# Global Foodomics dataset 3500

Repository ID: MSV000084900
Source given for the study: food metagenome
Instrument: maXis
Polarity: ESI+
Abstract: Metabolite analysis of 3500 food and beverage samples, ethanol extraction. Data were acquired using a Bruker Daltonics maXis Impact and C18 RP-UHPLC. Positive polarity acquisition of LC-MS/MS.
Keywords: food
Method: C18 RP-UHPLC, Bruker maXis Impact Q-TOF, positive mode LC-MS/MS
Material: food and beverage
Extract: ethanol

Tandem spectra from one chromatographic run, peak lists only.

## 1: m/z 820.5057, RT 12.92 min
strong (>30%): 146.9815 693.4487 752.5176 753.5302
medium (5-30%): 547.4745 569.4547 570.4557 694.4527 695.4555 754.5240

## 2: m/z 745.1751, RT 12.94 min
strong (>30%): 745.1779
medium (5-30%): 725.4966 725.8304 726.1664
weak (<5%): 146.9850 184.0725 525.8605 726.4933

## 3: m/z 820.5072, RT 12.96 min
strong (>30%): 693.4477 752.5196 753.5247
medium (5-30%): 146.9818 547.4731 569.4552 570.4520 694.4471 695.4588 754.5356

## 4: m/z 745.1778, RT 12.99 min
strong (>30%): 745.1773
medium (5-30%): 725.8309
weak (<5%): 184.0740 380.2422 389.2502 467.3100 554.8754 725.5001 726.1646 737.4868

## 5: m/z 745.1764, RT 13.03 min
strong (>30%): 745.1780
weak (<5%): 184.0733 409.2658 438.2891 438.7912 496.3251 554.3665 725.5012 725.8279 737.4867

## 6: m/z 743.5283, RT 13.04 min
strong (>30%): 146.9819 184.0732
medium (5-30%): 389.2566 409.2675 438.2838 467.8135 496.3323 569.4600 725.4951 725.8154

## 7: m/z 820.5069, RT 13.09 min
strong (>30%): 693.4500 752.5201 753.5258
medium (5-30%): 146.9814 547.4649 569.4547 570.4597 694.4536 754.5323
weak (<5%): 184.0736

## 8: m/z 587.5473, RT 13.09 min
strong (>30%): 587.5478
weak (<5%): 587.3781 587.4147

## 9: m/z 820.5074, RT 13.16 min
strong (>30%): 146.9814 569.4541 693.4474 752.5198 753.5225
medium (5-30%): 547.4718 548.4747 570.4579 694.4486 754.5267

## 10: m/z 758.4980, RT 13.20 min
strong (>30%): 476.3133
medium (5-30%): 184.0730 417.2411 477.3177 478.3174 494.2161 547.4727 548.4761
weak (<5%): 86.0975 492.2192

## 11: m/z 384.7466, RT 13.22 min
strong (>30%): 311.1891 329.1993
medium (5-30%): 86.0972 125.0001 163.0158 184.0734 216.9752 293.1786 312.1924 330.2027

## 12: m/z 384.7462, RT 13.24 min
strong (>30%): 311.1893 329.1995
medium (5-30%): 86.0967 124.9996 163.0153 184.0733 216.9794 293.1771 312.1934 330.2047
